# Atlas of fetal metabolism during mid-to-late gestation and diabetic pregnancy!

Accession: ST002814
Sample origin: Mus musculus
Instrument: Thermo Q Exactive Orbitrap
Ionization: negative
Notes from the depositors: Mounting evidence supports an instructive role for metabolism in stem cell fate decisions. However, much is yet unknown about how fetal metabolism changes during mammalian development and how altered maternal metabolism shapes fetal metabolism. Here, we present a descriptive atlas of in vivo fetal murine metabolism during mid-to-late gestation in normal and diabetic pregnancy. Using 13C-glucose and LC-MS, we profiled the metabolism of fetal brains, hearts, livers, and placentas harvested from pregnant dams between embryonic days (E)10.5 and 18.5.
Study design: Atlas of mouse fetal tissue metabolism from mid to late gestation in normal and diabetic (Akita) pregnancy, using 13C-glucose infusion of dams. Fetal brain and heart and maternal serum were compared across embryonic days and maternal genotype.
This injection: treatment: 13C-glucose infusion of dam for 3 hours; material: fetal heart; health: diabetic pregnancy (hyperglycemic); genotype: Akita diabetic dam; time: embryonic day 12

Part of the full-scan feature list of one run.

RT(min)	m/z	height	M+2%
5.57	621.2099	2.1e4	-
5.57	380.9869	2.0e4	-
5.57	158.0805	1.7e4	-
5.57	186.0753	1.7e4	-
5.57	94.9911	1.5e4	-
5.57	121.0233	1.4e4	-
5.57	476.1683	1.1e4	-
5.62	294.9919	2.1e5	-
5.62	373.0010	1.4e5	-
5.62	433.1206	1.4e5	-
5.62	182.9543	1.2e5	-
5.62	239.5653	1.1e5	-
5.62	374.1008	8.0e4	-
5.62	356.0904	5.4e4	-
5.62	293.9958	5.3e4	-
5.62	372.9689	5.0e4	-
5.62	398.0984	4.7e4	-
5.62	435.0869	4.1e4	-
5.62	326.9822	3.2e4	-
5.62	215.0334	2.2e4	-
5.62	264.0589	1.9e4	-
5.68	150.0404	1.6e5	-
5.68	168.0762	1.3e5	-
5.68	241.0493	8.7e4	-
5.68	230.0090	5.8e4	-
5.68	185.0554	4.6e4	-
5.68	128.0700	4.2e4	-
5.68	217.0704	3.2e4	-
5.68	171.0760	3.0e4	-
5.68	172.0225	2.3e4	-
5.68	350.0386	1.8e4	-
5.68	310.1282	1.5e4	-
5.68	386.1801	1.5e4	-
5.68	371.9726	1.4e4	-
5.68	240.1420	1.4e4	-
5.73	152.0005	1.1e5	-
5.73	784.1462	1.1e5	-
5.73	122.9658	7.0e4	-
5.73	116.9268	6.7e4	-
5.73	391.5694	5.5e4	-
5.73	182.9297	5.2e4	-
5.73	377.1398	4.3e4	-
5.73	188.9377	4.0e4	-
5.73	182.9981	3.5e4	-
5.73	290.0279	3.2e4	-
5.73	166.9557	2.7e4	-
5.73	272.0175	2.5e4	-
5.73	153.0288	2.5e4	-
5.73	189.0027	2.5e4	-
5.73	298.0589	2.0e4	-
5.73	302.1342	1.9e4	-
5.73	155.0696	1.6e4	-
5.73	266.0096	1.5e4	-
5.73	206.0652	1.5e4	-
5.73	421.1662	1.4e4	-
5.73	129.9986	1.3e4	-
5.78	149.0437	1.9e5	-
5.78	151.0243	1.5e5	-
5.78	420.1426	1.4e5	-
5.78	206.0452	1.4e5	-
5.78	132.0285	1.3e5	-
5.78	250.0353	1.2e5	-
5.78	143.0332	1.0e5	-
5.78	233.0765	8.4e4	-
5.78	192.0863	5.9e4	-
5.78	296.0721	3.5e4	-
5.78	215.0459	2.9e4	-
5.78	154.0240	2.6e4	-
5.78	355.0961	2.4e4	-
5.78	404.1114	2.2e4	-
5.78	140.9764	2.1e4	-
5.78	166.0453	2.1e4	-
5.78	166.0595	2.1e4	-
5.78	312.0099	1.8e4	-
5.78	245.1017	1.7e4	-
5.78	209.0891	1.4e4	-
5.78	121.0322	1.4e4	-
5.78	248.0785	1.3e4	-
5.83	135.0434	1.3e5	-
5.83	165.0750	8.4e4	-
5.83	140.9845	8.2e4	-
5.83	143.0444	4.8e4	-
5.83	145.0601	4.7e4	-
5.83	154.0468	3.0e4	-
5.83	114.0577	2.4e4	-
5.83	218.0291	2.3e4	-
5.83	238.0293	2.1e4	-
5.83	342.1325	1.6e4	-
5.83	154.9456	1.5e4	-
5.83	138.9396	1.3e4	-
5.88	128.0084	1.5e5	-
5.88	182.9556	1.2e5	-
5.88	187.1071	9.8e4	-
5.88	172.9563	9.4e4	-
5.88	88.0387	7.8e4	-
5.88	182.8954	5.8e4	-
5.88	215.0910	5.8e4	-
5.88	193.0492	5.5e4	-
5.88	308.0560	4.6e4	-
5.88	114.0674	4.4e4	-
5.88	188.0914	4.3e4	-
5.88	212.0218	3.9e4	-
5.88	201.0863	3.2e4	-
5.88	114.0219	2.8e4	-
5.88	205.0811	2.6e4	-
5.88	162.0390	2.2e4	-
5.88	198.9527	2.1e4	-
5.88	244.1175	1.9e4	-
5.88	152.0185	1.9e4	-
5.88	263.1121	1.7e4	-
5.88	358.1059	1.6e4	-
5.88	250.0489	1.6e4	-
5.88	142.0128	1.4e4	-
5.94	270.0640	2.2e5	-
5.94	170.9952	1.7e5	-
5.94	242.0396	1.1e5	-
5.94	413.1343	8.7e4	-
5.94	131.0445	7.7e4	-
5.94	300.0378	6.9e4	-
5.94	405.1022	5.8e4	-
5.94	354.0301	5.2e4	-
5.94	402.0914	4.7e4	-
5.94	594.2073	4.6e4	-
5.94	485.2797	4.5e4	-
5.94	300.0242	4.3e4	-
5.94	277.0849	3.4e4	-
5.94	336.0587	3.4e4	-
5.94	169.0488	3.2e4	-
5.94	308.0115	3.1e4	-
5.94	180.0582	3.0e4	-
5.94	232.0925	2.5e4	-
5.94	265.0430	2.5e4	-
5.94	317.1102	2.5e4	-
5.94	369.1087	2.3e4	-
5.94	602.2393	2.2e4	-
5.94	115.0514	2.0e4	-
5.94	361.0534	1.8e4	-
5.94	236.0226	1.8e4	-
5.94	339.0919	1.7e4	-
5.94	155.0332	1.7e4	-
5.94	149.0591	1.6e4	-
5.94	247.0809	1.5e4	-
5.99	252.1075	2.2e5	-
5.99	282.0830	1.7e5	-
5.99	239.0022	7.1e4	-
5.99	334.9897	6.1e4	-
5.99	362.0761	4.3e4	-
5.99	316.9791	4.2e4	-
5.99	166.0163	4.0e4	-
5.99	348.0853	3.9e4	-
5.99	399.0945	3.3e4	-
5.99	308.9935	3.2e4	-
5.99	218.0209	2.9e4	-
5.99	180.5336	2.8e4	-
5.99	241.0928	2.6e4	-
5.99	163.0382	2.4e4	-
5.99	220.0061	2.3e4	-
5.99	114.0870	2.1e4	-
5.99	329.1225	1.6e4	-
5.99	198.0755	1.4e4	-
6.05	137.0348	2.2e5	-
6.05	167.0115	1.1e5	-
6.05	137.9849	8.8e4	-
6.05	135.0108	7.8e4	-
6.05	184.9663	6.8e4	-
6.05	114.0408	4.8e4	-
6.05	290.0867	4.0e4	-
6.05	294.0865	3.5e4	-
6.05	294.1000	2.6e4	-
6.05	252.0645	2.5e4	-
6.05	103.9185	2.2e4	-
6.05	243.0860	2.1e4	-
6.05	114.0689	2.0e4	-
6.05	341.2175	1.9e4	-
6.05	238.0057	1.8e4	-
6.05	283.0665	1.8e4	-
6.05	233.0653	1.6e4	-
6.05	311.1134	1.3e4	-
6.05	175.0228	1.1e4	-
6.10	295.0826	1.4e5	-
6.10	159.0646	9.3e4	-
6.10	211.0379	4.5e4	-
6.10	205.0700	4.4e4	-
6.10	243.0260	4.1e4	-
6.10	182.9807	4.0e4	-
6.10	159.0758	3.2e4	-
6.10	184.9526	3.2e4	-
6.10	552.2567	3.0e4	-
6.10	174.0757	2.3e4	-
6.10	361.1726	2.1e4	-
6.10	231.0859	1.8e4	-
6.10	349.0803	1.7e4	-
6.10	145.1216	1.5e4	-
6.10	114.0628	1.2e4	-
6.15	341.1699	2.1e5	-
6.15	111.0182	1.6e5	-
6.15	245.1129	8.3e4	-
6.15	363.1519	6.5e4	-
6.15	199.1072	5.5e4	-
6.15	175.0709	5.1e4	-
6.15	203.0911	5.0e4	-
6.15	159.0394	4.5e4	-
6.15	339.1904	3.8e4	-
6.15	502.2743	3.7e4	-
6.15	224.0549	2.6e4	-
6.15	141.0652	2.1e4	-
6.15	216.0862	1.9e4	-
6.15	384.0826	1.6e4	-
6.15	260.1280	1.5e4	-
6.15	160.0234	1.5e4	-
6.15	193.0339	1.4e4	-
6.15	207.0646	1.4e4	-
6.15	411.1393	1.3e4	-
6.20	141.0151	1.5e5	-
6.20	120.0649	5.2e4	-
6.20	290.0669	5.0e4	-
6.20	224.9977	4.1e4	-
6.20	182.9462	3.9e4	-
6.20	264.0884	3.7e4	-
6.20	88.0024	2.8e4	-
6.20	161.0551	2.2e4	-
6.20	132.0649	2.1e4	-
6.20	185.0265	2.0e4	-
6.20	144.0649	1.9e4	-
6.20	155.9921	1.8e4	-
6.20	125.0591	1.4e4	-
6.26	73.0279	1.7e5	-
6.26	181.0272	1.6e5	-
6.26	262.1283	1.5e5	-
6.26	135.0455	1.4e5	-
6.26	327.1578	1.2e5	-
6.26	185.0050	1.1e5	-
6.26	182.9907	9.5e4	-
6.26	160.0961	8.5e4	-
6.26	203.1022	8.2e4	-
6.26	225.0365	7.9e4	-
6.26	383.2014	7.1e4	-
6.26	544.3055	4.7e4	-
6.26	381.2222	4.2e4	-
6.26	184.9873	4.1e4	-
6.26	204.0862	3.5e4	-
6.26	383.1120	3.3e4	-
6.26	258.0736	3.2e4	-
6.26	542.3264	3.2e4	-
6.26	206.1016	3.2e4	-
6.26	195.0733	3.0e4	-
6.26	344.1311	2.1e4	-
6.26	97.0254	2.0e4	-
6.26	263.0758	2.0e4	-
6.26	166.0773	1.9e4	-
6.26	139.0360	1.9e4	-
6.26	260.1489	1.8e4	-
6.26	217.1068	1.7e4	-
6.26	193.0702	1.6e4	-
6.26	365.1909	1.6e4	-
6.26	121.0426	1.4e4	-
6.31	158.1169	2.1e5	-
6.31	135.0239	1.7e5	-
6.31	135.0229	1.7e5	-
6.31	146.0230	1.4e5	-
6.31	99.0435	1.4e5	-
6.31	135.0698	6.7e4	-
6.31	157.0100	5.6e4	-
6.31	83.0122	4.6e4	-
6.31	358.1251	4.1e4	-
6.31	135.0366	3.9e4	-
6.31	178.1070	3.7e4	-
6.31	184.9338	2.8e4	-
6.31	304.0999	2.6e4	-
6.31	259.0420	2.5e4	-
6.31	390.0958	2.3e4	-
6.31	334.1967	1.7e4	-
6.31	144.1013	1.5e4	-
6.31	152.9942	1.4e4	-
6.36	293.0476	1.3e5	-
6.36	210.9997	9.9e4	-
6.36	372.1129	9.6e4	-
6.36	116.0336	9.4e4	-
6.36	296.1335	8.0e4	-
6.36	321.1117	6.3e4	-
6.36	184.9677	5.7e4	-
6.36	267.0240	4.5e4	-
6.36	406.1463	3.7e4	-
6.36	318.1020	3.1e4	-
6.36	185.0745	1.7e4	-
6.42	102.0544	2.4e5	-
6.42	278.0551	1.2e5	-
6.42	303.0567	1.0e5	-
6.42	322.0809	6.4e4	-
6.42	158.9813	6.0e4	-
6.42	140.9175	5.5e4	-
6.42	142.9155	5.0e4	-
6.42	346.1162	4.2e4	-
6.42	166.0602	3.1e4	-
6.42	343.0864	2.6e4	-
6.42	299.0604	2.1e4	-
6.47	146.0805	1.9e5	-
6.47	207.0281	6.8e4	-
6.47	134.9871	6.5e4	-
6.47	329.0973	5.1e4	-
6.47	216.9525	4.5e4	-
6.47	178.0705	3.6e4	-
6.47	194.0939	3.2e4	-
6.47	236.0760	2.8e4	-
6.47	456.1287	2.8e4	-
6.47	309.0618	2.8e4	-
6.47	182.9418	2.7e4	-
6.47	367.1033	2.4e4	-
6.47	122.0706	2.1e4	-
6.47	226.0375	1.9e4	-
6.53	205.0361	2.1e5	-
6.53	411.0806	1.8e5	-
6.53	406.1268	1.6e5	-
6.53	134.8929	1.3e5	-
6.53	260.9790	1.3e5	-
6.53	258.9811	1.2e5	-
6.53	192.9868	1.1e5	-
6.53	80.9152	9.7e4	-
6.53	303.0004	6.5e4	-
6.53	219.0351	5.4e4	-
6.53	254.0320	5.1e4	-
6.53	136.8898	4.6e4	-
6.53	127.0244	4.5e4	-
6.53	211.0819	4.2e4	-
6.53	214.9543	4.2e4	-
6.53	327.0552	4.0e4	-
6.53	194.9837	3.5e4	-
6.53	110.9741	3.0e4	-
6.53	205.5379	2.4e4	-
6.53	265.0011	2.3e4	-
6.53	266.9993	2.3e4	-
6.53	316.0022	2.2e4	-
6.53	304.9977	2.1e4	-
6.53	100.0023	1.9e4	-
6.53	254.9793	1.9e4	-
6.53	191.0330	1.7e4	-
6.58	92.9263	2.0e5	-
6.58	94.9234	1.5e5	-
6.58	139.9828	1.5e5	-
6.58	217.0381	1.5e5	-
6.58	218.0416	1.5e5	-
6.58	320.0905	1.3e5	-
6.58	282.1180	9.4e4	-
6.58	201.0752	8.3e4	-
6.58	78.9172	8.3e4	-
6.58	196.0635	8.2e4	-
6.58	132.8662	7.2e4	-
6.58	371.0811	5.1e4	-
6.58	134.8632	4.5e4	-
6.58	218.9393	4.5e4	-
6.58	220.0385	4.4e4	-
6.58	383.0446	3.4e4	-
6.58	136.8613	2.5e4	-
6.58	170.0555	1.6e4	-
6.63	325.0930	1.4e5	-
6.63	317.1072	1.2e5	-
6.63	306.0114	7.7e4	-
6.63	152.8819	5.5e4	-
6.63	330.0593	5.2e4	-
6.63	150.8848	5.0e4	-
6.63	96.9572	5.0e4	-
6.63	378.0800	3.3e4	-
6.63	96.9204	3.1e4	-
6.63	203.0544	3.1e4	-
6.63	219.0861	3.0e4	-
6.63	363.9696	2.9e4	-
6.63	331.1133	2.8e4	-
6.63	170.8318	2.6e4	-
6.63	74.9603	2.5e4	-
6.63	323.1276	2.5e4	-
6.63	273.0997	2.5e4	-
6.63	94.9914	2.3e4	-
6.63	285.5348	2.2e4	-
6.63	417.1775	2.2e4	-
6.63	188.0661	2.2e4	-
6.63	96.9645	2.2e4	-
6.63	169.8325	2.2e4	-
6.69	208.9331	1.7e5	-
6.69	345.1021	1.6e5	72
6.69	260.9967	1.4e5	-
6.69	262.9946	1.2e5	-
6.69	572.0769	1.1e5	-
6.69	304.0144	1.0e5	-
6.69	133.0504	8.7e4	-
6.69	210.9301	7.5e4	-
6.69	256.1120	5.0e4	-
6.69	338.0609	5.0e4	-
6.69	316.0786	4.3e4	-
6.69	195.0286	4.2e4	-
6.69	286.0686	4.0e4	-
6.69	346.0692	4.0e4	-
6.69	154.9265	3.9e4	-
6.69	348.0855	3.7e4	-
6.69	353.0877	3.6e4	-
6.69	324.0964	3.5e4	-
6.69	328.0602	3.4e4	-
6.69	269.0145	3.0e4	-
6.69	252.0986	2.9e4	-
6.69	162.0665	2.6e4	-
6.69	284.0987	2.6e4	-
